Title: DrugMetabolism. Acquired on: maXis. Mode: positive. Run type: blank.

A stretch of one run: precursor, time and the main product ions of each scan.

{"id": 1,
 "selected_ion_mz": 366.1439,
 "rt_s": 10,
 "peakList": [[165.9815,21],[195.9107,10],[253.9132,15],[260.9264,13],[266.9123,10],[277.9912,17],[283.0234,14],[307.0634,33],[307.9348,14],[340.8882,12],[366.1398,100]]}

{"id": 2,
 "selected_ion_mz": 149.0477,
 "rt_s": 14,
 "peakList": [[81.0281,38],[105.0355,100]]}

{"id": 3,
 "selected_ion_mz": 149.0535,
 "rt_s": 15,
 "peakList": [[89.9352,5],[105.0301,21],[131.9955,5],[149.0570,100]]}

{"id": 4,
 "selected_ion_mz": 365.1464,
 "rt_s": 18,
 "peakList": [[149.0219,56],[167.0876,53],[179.0027,94],[206.0316,67],[246.9446,58],[302.9663,78],[305.1331,61],[318.9012,100],[323.1114,56]]}

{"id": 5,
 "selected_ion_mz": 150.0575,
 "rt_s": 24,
 "peakList": [[105.0283,100],[106.0303,78],[122.0135,47],[133.0829,53]]}

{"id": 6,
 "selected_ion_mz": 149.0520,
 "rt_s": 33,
 "peakList": [[105.0201,64],[105.0322,100]]}

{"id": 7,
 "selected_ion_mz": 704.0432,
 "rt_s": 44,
 "peakList": [[143.0410,5],[238.8904,5],[442.9210,5],[456.9562,5],[530.0919,4],[543.6934,6],[566.8564,7],[584.7979,5],[609.9893,4],[643.9328,5],[644.0047,100],[644.8426,4],[645.0291,13],[646.0120,11]]}

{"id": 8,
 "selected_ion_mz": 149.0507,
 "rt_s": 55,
 "peakList": [[105.0309,100],[145.1006,36],[146.0566,55]]}

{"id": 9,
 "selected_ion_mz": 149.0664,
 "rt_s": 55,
 "peakList": [[105.0322,100],[130.0883,90],[146.0278,85]]}

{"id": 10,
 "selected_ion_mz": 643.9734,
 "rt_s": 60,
 "peakList": [[234.0800,46],[263.7202,46],[303.0168,57],[319.1829,46],[325.0910,72],[356.0718,74],[420.9365,48],[452.8777,41],[525.1641,70],[527.8934,50],[529.1804,72],[553.9033,50],[559.0165,43],[641.0333,100]]}

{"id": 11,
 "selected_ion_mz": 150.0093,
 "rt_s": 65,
 "peakList": [[98.9996,31],[105.0325,63],[107.0802,27],[122.0116,24],[128.0180,25],[132.0022,98],[150.0104,100]]}

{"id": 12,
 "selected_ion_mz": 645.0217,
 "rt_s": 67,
 "peakList": [[284.1200,18],[287.8495,15],[337.0997,23],[418.7981,15],[461.7355,13],[513.8503,26],[538.9746,22],[561.9933,16],[639.4954,15],[645.0142,100]]}

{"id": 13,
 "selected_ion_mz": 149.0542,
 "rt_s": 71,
 "peakList": [[105.0290,10],[149.0581,100]]}

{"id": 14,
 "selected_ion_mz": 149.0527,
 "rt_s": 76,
 "peakList": [[84.9510,33],[104.0034,21],[105.0296,100],[122.0168,28]]}

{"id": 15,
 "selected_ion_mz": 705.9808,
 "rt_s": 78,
 "peakList": [[84.9008,6],[178.9987,6],[318.9707,5],[337.1032,5],[356.8970,7],[365.1385,8],[376.9454,6],[410.0949,7],[548.8470,5],[584.8925,8],[644.0093,100],[645.0105,43],[646.0139,7],[705.9758,19]]}

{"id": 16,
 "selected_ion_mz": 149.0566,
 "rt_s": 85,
 "peakList": [[78.9968,10],[105.0307,20],[131.9962,5],[149.0587,100]]}

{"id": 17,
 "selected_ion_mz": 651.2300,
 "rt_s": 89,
 "peakList": [[263.0894,4],[300.9159,7],[317.2411,6],[337.1050,100],[337.1485,8],[338.1082,32],[339.0980,5],[354.0937,7],[507.9346,4],[553.8634,5],[571.8671,4],[580.8818,4],[622.0287,12]]}

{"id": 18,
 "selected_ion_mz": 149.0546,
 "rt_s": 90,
 "peakList": [[105.0392,14],[130.0099,3],[142.9846,5],[149.0579,100]]}

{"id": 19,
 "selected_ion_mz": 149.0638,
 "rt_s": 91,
 "peakList": [[105.0286,100],[123.9647,19]]}

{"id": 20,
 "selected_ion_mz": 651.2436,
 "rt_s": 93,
 "peakList": [[143.0485,5],[302.1399,7],[337.1089,100],[338.1092,24],[338.9640,4],[339.1142,10],[370.9991,4],[452.7928,6],[481.3296,5],[486.7332,5],[491.8742,4],[493.6718,6],[544.8111,5],[622.0290,4]]}

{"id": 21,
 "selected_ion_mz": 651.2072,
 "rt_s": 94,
 "peakList": [[261.1047,5],[308.0432,9],[337.1030,100],[338.1075,11],[339.1101,11],[360.9187,10],[457.0264,6],[461.7333,7],[473.7057,5],[514.9418,6],[525.7417,5],[558.1628,8],[571.5103,5],[622.0606,7]]}

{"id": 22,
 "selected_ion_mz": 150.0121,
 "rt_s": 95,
 "peakList": [[86.0533,18],[89.0556,17],[104.0058,45],[105.0311,67],[106.0320,30],[109.1002,18],[121.0270,14],[150.0118,100]]}

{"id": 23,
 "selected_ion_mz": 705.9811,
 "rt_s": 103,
 "peakList": [[337.1051,6],[344.9568,5],[406.9318,5],[450.8830,7],[524.7582,5],[557.8197,8],[582.0243,11],[603.4279,6],[616.8973,5],[622.0142,8],[643.8325,6],[644.0101,100],[645.0010,23],[685.9738,10]]}

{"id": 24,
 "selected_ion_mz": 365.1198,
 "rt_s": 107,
 "peakList": [[243.0988,66],[257.0798,59],[275.0457,59],[282.9188,78],[317.7576,100],[335.0033,87],[346.8798,75],[360.3922,53],[363.1588,66]]}

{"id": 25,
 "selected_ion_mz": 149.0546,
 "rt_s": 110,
 "peakList": [[105.0303,100],[106.0319,34],[130.9639,39],[134.0388,39]]}

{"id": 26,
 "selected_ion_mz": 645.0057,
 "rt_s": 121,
 "peakList": [[143.0546,83],[315.1107,62],[327.1819,50],[332.0422,52],[334.1080,77],[365.1348,52],[454.8720,52],[499.3884,77],[520.8344,62],[524.8711,52],[527.9022,67],[541.0696,52],[628.3024,52],[645.0086,100]]}

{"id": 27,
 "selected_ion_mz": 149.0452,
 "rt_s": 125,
 "peakList": [[96.9906,63],[122.0165,49],[131.9990,100]]}

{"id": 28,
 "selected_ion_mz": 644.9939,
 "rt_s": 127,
 "peakList": [[324.8789,22],[328.9427,24],[444.8297,35],[444.8836,24],[464.9746,23],[504.0871,23],[530.4352,34],[531.8445,24],[538.8759,39],[543.8528,24],[604.7470,44],[622.0275,46],[641.4955,52],[644.9996,100]]}

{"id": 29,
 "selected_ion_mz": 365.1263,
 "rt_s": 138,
 "peakList": [[187.9436,60],[243.0971,38],[244.9764,62],[281.0692,100],[292.9580,64],[305.8579,45],[322.1100,95],[345.0316,57],[347.0683,50],[348.3599,57],[363.1495,55]]}

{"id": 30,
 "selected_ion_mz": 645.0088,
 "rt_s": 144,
 "peakList": [[155.1147,30],[204.0906,42],[283.1287,30],[333.2090,32],[449.0851,30],[462.0622,42],[487.1662,38],[509.5747,50],[522.2070,34],[574.9758,32],[593.5228,36],[599.0388,49],[607.5800,49],[645.0145,100]]}

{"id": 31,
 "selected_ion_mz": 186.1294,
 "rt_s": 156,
 "peakList": [[93.0315,14],[107.0476,13],[127.0869,14],[132.9972,9],[141.0751,12],[144.9925,16],[145.0979,15],[163.0252,17],[163.1126,100],[164.1039,10],[175.1803,11],[181.1225,38],[181.9431,11],[186.1302,27]]}

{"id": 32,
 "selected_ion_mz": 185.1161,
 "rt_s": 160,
 "peakList": [[75.0072,9],[93.0328,11],[103.0517,7],[127.0916,21],[144.9889,7],[145.1029,24],[160.9673,9],[161.1046,22],[161.9669,7],[163.1136,87],[163.9661,17],[165.9836,6],[181.1194,36],[185.1123,100]]}

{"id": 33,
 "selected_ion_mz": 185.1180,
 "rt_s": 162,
 "peakList": [[75.0220,20],[76.9999,8],[125.0621,12],[127.0935,9],[135.0089,15],[135.0826,9],[138.9521,8],[142.9799,9],[146.1056,9],[161.0967,25],[163.1123,100],[165.1112,11],[179.1105,12],[181.1250,23]]}

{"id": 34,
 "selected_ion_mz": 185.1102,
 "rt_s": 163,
 "peakList": [[95.0092,10],[127.0873,19],[135.0077,9],[141.0851,9],[143.1169,8],[145.1000,28],[145.9283,9],[161.9672,9],[163.1133,80],[163.1748,12],[164.1164,8],[169.0491,8],[181.1254,59],[185.1122,100]]}

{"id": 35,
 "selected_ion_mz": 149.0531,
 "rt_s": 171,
 "peakList": [[105.0275,100],[105.0682,28],[132.0003,60],[147.0251,30]]}

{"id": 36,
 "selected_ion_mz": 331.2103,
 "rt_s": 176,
 "peakList": [[149.0579,100],[149.9931,5],[150.0706,8],[155.0160,7],[203.9704,6],[223.1116,6],[229.1130,8],[239.1105,5],[287.0399,5],[289.1132,5],[307.2285,6],[315.0309,5],[329.1921,7],[331.2061,44]]}

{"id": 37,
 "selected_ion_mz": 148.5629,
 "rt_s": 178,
 "peakList": [[105.0304,100],[130.0075,29],[147.0359,45]]}

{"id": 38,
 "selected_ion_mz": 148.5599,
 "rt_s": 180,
 "peakList": [[105.0258,100],[110.0035,28],[123.9870,37],[130.0069,35]]}

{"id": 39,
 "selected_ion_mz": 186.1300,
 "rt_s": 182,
 "peakList": [[75.0191,8],[76.9986,3],[89.0248,3],[95.0054,4],[127.0912,20],[144.9881,4],[145.1031,26],[146.1019,4],[151.0704,3],[163.1134,100],[164.1167,10],[165.1145,3],[181.1255,30],[186.1288,33]]}

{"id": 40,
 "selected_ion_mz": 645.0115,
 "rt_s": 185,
 "peakList": [[132.9850,52],[169.0220,82],[173.9964,45],[190.1204,52],[250.1582,63],[279.0398,59],[301.0711,50],[349.1229,52],[394.9724,54],[420.6881,100],[421.1867,52],[422.0148,52],[508.8693,52],[561.8344,50]]}

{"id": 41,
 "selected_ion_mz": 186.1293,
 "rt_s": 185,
 "peakList": [[75.0208,13],[79.0166,5],[89.0364,5],[99.0566,2],[127.0924,14],[145.1063,9],[163.0005,5],[163.1132,100],[164.1167,12],[165.1166,3],[181.1232,25],[182.1261,7],[183.1213,4],[186.1308,18]]}

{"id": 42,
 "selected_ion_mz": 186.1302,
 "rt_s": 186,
 "peakList": [[75.0188,3],[77.0003,5],[79.0157,4],[84.9568,3],[107.0502,3],[117.0675,4],[121.0627,4],[127.0904,11],[145.0759,2],[145.1042,19],[161.0997,2],[163.1133,100],[164.1147,3],[181.1234,38]]}

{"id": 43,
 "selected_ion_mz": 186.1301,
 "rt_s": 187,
 "peakList": [[75.0205,7],[76.9988,3],[99.0574,3],[103.0560,4],[107.0480,3],[127.0896,9],[128.0942,3],[145.1006,16],[147.0916,3],[163.1127,100],[164.1150,7],[181.1228,30],[182.1254,3],[186.1292,25]]}

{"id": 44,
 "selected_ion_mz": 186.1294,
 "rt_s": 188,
 "peakList": [[75.0231,4],[77.0020,2],[79.0182,2],[93.0308,5],[121.0630,2],[127.0912,11],[135.0809,2],[143.0337,2],[145.1017,18],[163.1130,100],[164.1151,6],[181.1234,42],[186.1295,24]]}

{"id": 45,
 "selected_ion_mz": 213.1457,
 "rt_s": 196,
 "peakList": [[106.0327,5],[113.0921,5],[114.9544,14],[120.0419,6],[149.0613,6],[152.9307,6],[167.0720,5],[170.9421,9],[195.1310,8],[200.0215,10],[200.0952,13],[201.1049,8],[202.0972,5],[213.1465,100]]}

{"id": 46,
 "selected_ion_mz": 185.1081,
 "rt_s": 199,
 "peakList": [[75.0215,4],[76.9980,6],[79.0155,12],[83.0840,4],[89.0384,5],[93.0342,8],[127.0878,6],[139.9607,5],[145.1045,19],[151.9813,5],[163.0796,4],[163.1133,100],[181.1267,35],[182.1230,6]]}

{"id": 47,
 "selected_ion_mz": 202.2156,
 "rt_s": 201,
 "peakList": [[116.0005,7],[137.1275,6],[143.9659,6],[153.9544,8],[181.1230,7],[183.0258,7],[183.1410,7],[200.1022,8],[202.2166,100]]}

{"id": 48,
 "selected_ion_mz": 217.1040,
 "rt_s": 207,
 "peakList": [[105.0309,9],[135.0357,10],[135.9284,10],[158.9635,6],[163.1410,11],[171.9762,9],[173.0777,7],[183.0163,6],[192.9885,9],[193.0152,7],[193.1219,7],[197.9820,7],[210.9246,8],[217.1019,100]]}

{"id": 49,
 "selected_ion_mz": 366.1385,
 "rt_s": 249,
 "peakList": [[117.0882,16],[153.0254,17],[173.1569,14],[191.1134,14],[213.0372,13],[214.9728,14],[235.9771,17],[243.1018,32],[311.2802,18],[322.0461,35],[341.2305,13],[345.1708,18],[347.0245,23],[366.1408,100]]}

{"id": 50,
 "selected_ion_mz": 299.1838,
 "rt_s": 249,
 "peakList": [[97.0626,4],[109.0991,4],[149.1358,4],[155.0977,3],[213.9669,7],[247.1132,4],[253.1797,6],[258.7250,3],[264.2377,5],[275.2613,4],[279.2342,3],[282.1386,3],[284.2909,4],[299.1843,100]]}

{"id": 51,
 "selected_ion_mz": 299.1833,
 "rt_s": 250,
 "peakList": [[193.0722,4],[197.1572,6],[203.1635,4],[240.1198,5],[245.1226,4],[245.2184,6],[253.1748,6],[263.2332,3],[275.0081,6],[277.0970,5],[281.2333,6],[283.1806,5],[284.2887,4],[299.1822,100]]}

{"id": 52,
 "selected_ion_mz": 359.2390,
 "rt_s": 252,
 "peakList": [[123.0050,8],[163.0759,21],[164.0860,7],[198.9553,8],[202.0877,9],[262.9890,8],[268.3051,15],[289.1757,7],[297.0645,8],[307.0300,10],[332.8925,8],[337.0617,8],[357.2246,7],[359.2418,100]]}

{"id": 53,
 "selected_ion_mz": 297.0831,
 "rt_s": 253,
 "peakList": [[139.1423,14],[176.0916,11],[191.0017,15],[221.2169,14],[225.0358,12],[237.1837,12],[243.2090,13],[266.9954,38],[281.0518,26],[283.0272,100],[284.0288,12],[295.1211,16],[295.1945,12],[295.2246,11]]}

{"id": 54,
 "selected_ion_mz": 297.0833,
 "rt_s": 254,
 "peakList": [[149.0588,29],[167.0729,29],[210.0133,22],[212.8678,22],[225.0387,21],[265.0516,22],[267.0193,24],[270.9700,27],[277.0382,21],[281.0554,100],[282.0500,24],[283.0429,55],[284.0328,46],[285.0280,22]]}

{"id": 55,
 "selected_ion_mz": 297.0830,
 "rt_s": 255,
 "peakList": [[83.0792,70],[127.1091,43],[167.0674,100],[167.1391,67],[179.0365,54],[205.0142,54],[238.2236,46],[265.0190,74],[266.0172,52],[267.0013,43],[275.1327,59],[281.0513,78],[282.0454,59],[283.0168,85]]}

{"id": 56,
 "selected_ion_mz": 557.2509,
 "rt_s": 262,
 "peakList": [[214.0007,5],[262.9020,5],[285.2184,5],[288.9179,8],[297.0642,5],[335.2600,6],[337.1036,100],[338.1064,38],[339.1064,9],[339.1350,6],[339.2624,10],[379.0580,6],[460.9445,7],[554.8333,7]]}

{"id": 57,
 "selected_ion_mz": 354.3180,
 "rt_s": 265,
 "peakList": [[77.0003,11],[95.0102,9],[117.0657,8],[129.0667,12],[175.1163,8],[224.0901,10],[231.9834,8],[313.3002,15],[331.3024,100],[332.3050,13],[332.3468,8],[333.3083,9],[352.1389,12],[354.3184,57]]}

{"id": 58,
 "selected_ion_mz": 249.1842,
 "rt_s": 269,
 "peakList": [[107.0685,4],[117.0887,5],[152.0169,6],[175.0271,4],[193.1229,19],[194.1222,9],[197.0106,4],[212.1415,6],[225.0252,4],[225.0462,8],[249.1863,100]]}

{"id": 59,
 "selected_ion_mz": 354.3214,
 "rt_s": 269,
 "peakList": [[83.0821,7],[93.0327,9],[97.0443,8],[113.0684,10],[117.0685,8],[260.1537,7],[261.2214,7],[313.2966,19],[325.1722,6],[331.3027,100],[332.3047,34],[335.0376,7],[343.1569,6],[354.3205,35]]}

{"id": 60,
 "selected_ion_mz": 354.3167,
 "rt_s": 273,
 "peakList": [[95.0110,15],[121.0607,8],[131.0890,14],[147.0818,14],[149.1021,8],[295.2765,8],[313.2915,28],[331.2644,19],[331.2995,100],[331.6610,9],[332.3062,34],[333.2999,11],[352.3057,12],[354.3203,65]]}

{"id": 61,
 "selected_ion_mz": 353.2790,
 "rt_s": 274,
 "peakList": [[76.9987,22],[93.0275,9],[95.0119,24],[107.0543,9],[131.0848,9],[147.0800,18],[167.1207,16],[267.9958,11],[305.3611,11],[313.2866,24],[331.3010,100],[332.3033,15],[349.3126,12],[351.2081,16]]}

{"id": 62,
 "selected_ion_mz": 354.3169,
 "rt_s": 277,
 "peakList": [[75.0240,8],[76.9983,9],[96.0131,11],[113.0248,9],[113.0748,15],[121.0715,14],[131.0900,9],[150.0996,9],[155.1046,10],[313.6684,9],[314.3071,9],[331.3024,100],[332.3056,16],[349.3172,9]]}

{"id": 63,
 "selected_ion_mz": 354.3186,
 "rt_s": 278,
 "peakList": [[101.0397,10],[131.0859,16],[161.0958,11],[285.2592,7],[295.2731,9],[313.2915,22],[313.3293,13],[314.2976,16],[315.2882,11],[331.3002,100],[332.2991,27],[350.3137,9],[352.3121,8],[354.3159,46]]}

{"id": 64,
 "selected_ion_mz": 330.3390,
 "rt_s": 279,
 "peakList": [[95.0104,8],[109.0430,7],[121.0072,7],[134.9605,7],[175.1149,9],[235.9847,8],[247.0809,10],[274.2285,12],[299.0688,8],[306.0777,9],[308.2242,12],[312.3316,8],[328.3200,14],[330.3346,100]]}

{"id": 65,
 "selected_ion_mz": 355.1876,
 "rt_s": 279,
 "peakList": [[77.0028,12],[95.0111,10],[131.0874,17],[145.1053,7],[147.0854,12],[313.2522,11],[313.2900,44],[314.2954,7],[331.3028,100],[332.3086,21],[335.2140,7],[349.3111,12],[353.2698,11],[355.1897,82]]}

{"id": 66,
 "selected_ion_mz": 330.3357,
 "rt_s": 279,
 "peakList": [[95.0043,6],[96.0741,6],[149.0554,10],[150.0579,11],[153.0928,7],[220.9553,7],[230.8847,7],[235.1691,11],[253.2186,6],[255.0391,8],[286.9500,10],[307.2193,8],[313.1771,8],[330.3365,100]]}

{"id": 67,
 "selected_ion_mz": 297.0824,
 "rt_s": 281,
 "peakList": [[181.0338,64],[215.0081,38],[225.0414,72],[227.0194,34],[239.1497,40],[250.9065,55],[264.9726,43],[266.9998,70],[267.9984,49],[279.2314,34],[281.0502,87],[282.0335,38],[283.0384,100],[285.0114,49]]}

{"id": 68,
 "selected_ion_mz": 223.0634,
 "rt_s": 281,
 "peakList": [[141.9371,17],[145.0121,11],[189.9958,15],[190.9998,12],[198.9822,21],[200.9755,10],[207.0313,45],[214.0345,16],[215.9827,9],[220.1106,23],[223.0642,100]]}

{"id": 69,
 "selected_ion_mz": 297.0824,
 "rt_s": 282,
 "peakList": [[95.0568,43],[139.0743,39],[141.1241,34],[247.0840,52],[253.0803,54],[257.1202,32],[278.9282,100],[279.0236,43],[279.2271,41],[281.0298,52],[281.2445,38],[285.0348,45],[295.1494,38],[295.2239,34]]}

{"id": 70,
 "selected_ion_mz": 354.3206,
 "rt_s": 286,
 "peakList": [[76.9964,11],[99.0562,15],[131.0839,12],[145.1091,10],[147.0817,13],[175.1526,10],[268.1102,12],[313.2930,59],[314.2932,10],[331.3052,100],[332.3086,41],[336.0062,11],[349.3101,10],[354.3163,53]]}

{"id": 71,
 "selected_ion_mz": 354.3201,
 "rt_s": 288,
 "peakList": [[75.0219,10],[76.9995,21],[79.0165,7],[89.0398,7],[107.0475,9],[117.0763,7],[131.0885,14],[252.1454,7],[294.2322,6],[313.2925,35],[331.3030,100],[332.3024,38],[349.3152,19],[354.3186,66]]}

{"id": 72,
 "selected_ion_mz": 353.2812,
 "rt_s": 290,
 "peakList": [[76.9927,7],[78.0010,4],[95.0094,8],[113.0778,5],[117.0771,6],[191.1265,6],[193.0793,5],[257.1505,4],[311.1734,5],[313.2943,23],[314.3001,6],[331.3048,100],[332.3050,9],[353.2814,14]]}

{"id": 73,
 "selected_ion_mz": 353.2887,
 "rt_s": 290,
 "peakList": [[75.0227,5],[76.9987,7],[111.1159,7],[117.0632,8],[131.0849,12],[147.0797,14],[151.1537,4],[153.0884,5],[313.2906,9],[331.3034,100],[332.3014,15],[334.0633,5],[349.3161,6],[353.2858,19]]}

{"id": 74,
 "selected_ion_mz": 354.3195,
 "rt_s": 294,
 "peakList": [[101.0378,7],[111.1132,9],[113.0736,8],[117.0695,13],[131.0856,9],[145.1037,6],[147.0834,7],[251.2795,6],[295.2852,8],[313.2918,52],[331.3042,100],[332.3039,49],[349.3163,11],[354.3186,85]]}

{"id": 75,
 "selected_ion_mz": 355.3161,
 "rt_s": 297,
 "peakList": [[76.9991,8],[117.0691,6],[131.0867,8],[132.0867,6],[147.0796,13],[149.0969,5],[295.2759,6],[313.2875,28],[314.2539,7],[314.2926,7],[331.3042,100],[332.3070,26],[353.2848,5],[355.3190,7]]}

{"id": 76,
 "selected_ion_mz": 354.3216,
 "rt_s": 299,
 "peakList": [[75.0214,7],[77.0009,6],[95.0109,12],[117.0703,22],[131.0875,9],[154.1013,6],[209.2272,6],[295.2774,9],[313.2953,28],[329.2883,6],[331.3047,100],[332.3100,32],[333.3053,9],[354.3166,41]]}

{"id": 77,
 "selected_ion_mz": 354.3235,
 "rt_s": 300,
 "peakList": [[95.0145,11],[117.0692,10],[131.0853,18],[141.1007,6],[147.0837,9],[259.1765,6],[295.2793,7],[296.2876,8],[313.2909,33],[325.8015,7],[331.3023,100],[332.3027,37],[333.3047,11],[349.3129,17]]}

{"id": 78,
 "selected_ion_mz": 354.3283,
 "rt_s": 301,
 "peakList": [[76.9988,6],[95.0114,10],[131.0849,13],[133.0839,5],[135.0792,6],[147.0817,12],[295.2831,7],[313.2948,48],[314.2926,17],[331.3032,100],[332.3090,23],[333.2988,8],[349.3200,5],[352.2126,5]]}

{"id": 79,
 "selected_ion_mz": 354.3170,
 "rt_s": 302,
 "peakList": [[76.9998,9],[79.0105,5],[113.0590,3],[121.0660,5],[131.0848,11],[147.0810,13],[161.0921,4],[295.2809,6],[313.2912,23],[314.2958,4],[331.3011,100],[332.3086,20],[349.3152,11],[354.3189,30]]}

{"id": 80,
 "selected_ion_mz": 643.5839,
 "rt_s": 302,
 "peakList": [[121.0097,12],[137.0085,17],[158.9903,10],[173.1215,11],[179.1447,9],[268.0849,9],[293.1528,10],[309.1852,9],[337.1096,16],[389.2847,11],[391.3172,15],[601.4477,10],[641.5580,9],[643.5887,100]]}

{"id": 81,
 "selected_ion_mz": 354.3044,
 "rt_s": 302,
 "peakList": [[77.0007,7],[79.0165,5],[95.0119,6],[103.0615,4],[123.0947,4],[139.1478,4],[147.0818,4],[303.2716,4],[313.2957,22],[314.2850,4],[331.3036,100],[332.3005,22],[333.3004,8],[349.3114,21]]}

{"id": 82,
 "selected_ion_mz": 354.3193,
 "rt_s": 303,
 "peakList": [[75.0209,5],[76.9998,10],[89.0373,6],[95.0092,10],[99.0575,5],[117.0715,7],[147.0825,8],[313.2948,33],[314.2932,15],[331.3035,100],[332.3136,11],[333.3096,5],[352.2206,8],[354.3188,51]]}

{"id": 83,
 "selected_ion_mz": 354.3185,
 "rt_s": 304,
 "peakList": [[77.0007,5],[95.0141,5],[117.0695,5],[131.0874,7],[135.0781,4],[273.2265,5],[295.2807,4],[313.2936,22],[314.2965,6],[331.3011,100],[332.3083,32],[349.3092,6],[352.2537,6],[354.3183,39]]}

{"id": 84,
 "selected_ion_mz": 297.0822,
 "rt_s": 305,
 "peakList": [[83.0795,20],[207.2092,20],[225.0389,16],[238.9362,25],[250.9787,23],[265.0159,31],[266.9680,18],[267.0032,34],[267.9980,20],[277.2128,28],[281.0541,100],[283.0271,97]]}

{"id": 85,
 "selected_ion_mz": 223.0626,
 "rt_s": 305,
 "peakList": [[124.0762,16],[125.9636,15],[155.9669,20],[169.9425,15],[180.9548,17],[181.0578,19],[187.9644,20],[195.1485,12],[200.9679,17],[207.0314,37],[217.9439,15],[221.0353,30],[221.1451,26],[223.0665,100]]}

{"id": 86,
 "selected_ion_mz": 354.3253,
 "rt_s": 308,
 "peakList": [[85.0976,9],[111.1149,8],[117.0703,13],[127.0896,7],[131.0840,13],[147.0797,10],[239.2186,8],[313.2991,27],[331.3032,100],[332.3036,21],[338.3470,8],[349.3187,8],[352.2566,8],[354.3204,50]]}

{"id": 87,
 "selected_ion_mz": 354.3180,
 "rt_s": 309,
 "peakList": [[75.0209,8],[121.0609,8],[131.0876,19],[145.1036,8],[147.0786,10],[163.1204,9],[295.2822,20],[313.2928,28],[331.3023,100],[332.3094,16],[333.3008,9],[338.3392,18],[349.3090,11],[354.3168,33]]}

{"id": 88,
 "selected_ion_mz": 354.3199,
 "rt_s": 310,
 "peakList": [[75.0217,13],[95.0114,15],[99.0589,10],[117.0725,10],[131.0831,12],[145.1054,11],[295.2509,13],[313.2916,42],[331.3014,100],[332.3103,24],[338.3550,10],[349.3081,12],[350.3191,10],[354.3187,58]]}

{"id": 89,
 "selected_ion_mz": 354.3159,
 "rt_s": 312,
 "peakList": [[77.0029,7],[95.0138,8],[111.0613,3],[113.0748,4],[117.0702,4],[131.0845,6],[148.0820,3],[295.2784,4],[313.2939,22],[314.2954,11],[331.3031,100],[332.3054,12],[349.3115,7],[354.3199,52]]}

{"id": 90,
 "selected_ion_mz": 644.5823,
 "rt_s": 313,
 "peakList": [[121.0108,8],[153.0023,9],[159.1384,8],[163.0947,8],[171.0101,34],[259.2419,8],[337.0995,8],[366.1446,8],[373.3008,10],[391.3040,42],[392.3130,11],[407.3095,17],[409.3060,14],[644.5913,100]]}

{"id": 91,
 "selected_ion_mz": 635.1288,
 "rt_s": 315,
 "peakList": [[108.0831,10],[169.0109,7],[234.8328,11],[297.0872,10],[311.2880,8],[323.1066,11],[337.1047,11],[367.1214,8],[632.0325,10],[632.2486,7],[632.6237,9],[633.3721,10],[633.4586,15],[635.1296,100]]}
